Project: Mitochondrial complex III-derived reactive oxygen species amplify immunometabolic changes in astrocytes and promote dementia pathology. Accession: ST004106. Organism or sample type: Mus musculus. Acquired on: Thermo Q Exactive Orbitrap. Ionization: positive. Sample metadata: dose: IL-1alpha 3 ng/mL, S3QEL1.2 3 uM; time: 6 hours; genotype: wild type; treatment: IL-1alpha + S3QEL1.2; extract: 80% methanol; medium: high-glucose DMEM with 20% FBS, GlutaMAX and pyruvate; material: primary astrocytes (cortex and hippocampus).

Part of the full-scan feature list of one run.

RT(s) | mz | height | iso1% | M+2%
136 | 230.248 | 8.1e4 | - | -
136 | 452.313 | 7.6e4 | - | -
136 | 148.097 | 6.5e4 | - | -
136 | 384.310 | 6.0e4 | - | -
136 | 84.057 | 6.0e4 | - | -
136 | 542.322 | 5.4e4 | - | -
136 | 483.364 | 5.2e4 | - | -
136 | 172.152 | 4.5e4 | - | -
136 | 382.295 | 4.4e4 | - | -
136 | 194.084 | 4.3e4 | - | -
136 | 213.098 | 3.7e4 | - | -
138 | 394.295 | 3.4e5 | 29 | -
138 | 386.326 | 1.6e5 | - | -
138 | 268.096 | 4.6e4 | - | -
138 | 135.101 | 4.3e4 | - | -
138 | 237.874 | 3.9e4 | - | -
138 | 796.619 | 3.3e4 | - | -
139 | 482.324 | 4.2e5 | 28 | -
139 | 269.211 | 5.9e4 | - | -
139 | 156.138 | 3.6e4 | - | -
140 | 300.289 | 4.5e5 | - | -
140 | 502.292 | 4.0e5 | - | -
140 | 344.227 | 3.3e5 | 17 | -
140 | 304.299 | 2.9e5 | 25 | -
140 | 482.361 | 1.6e5 | - | -
140 | 155.118 | 7.8e4 | - | -
140 | 443.355 | 6.6e4 | - | -
140 | 444.368 | 5.7e4 | - | -
140 | 491.360 | 5.4e4 | - | -
140 | 213.142 | 5.3e4 | - | -
140 | 490.290 | 4.3e4 | - | -
140 | 574.315 | 3.9e4 | - | -
141 | 480.308 | 2.4e5 | 24 | -
141 | 516.305 | 9.3e4 | - | -
141 | 128.107 | 5.3e4 | - | -
141 | 440.337 | 4.8e4 | - | -
141 | 358.295 | 4.8e4 | - | -
141 | 524.274 | 4.0e4 | - | -
141 | 309.203 | 3.4e4 | - | -
141 | 760.640 | 3.4e4 | - | -
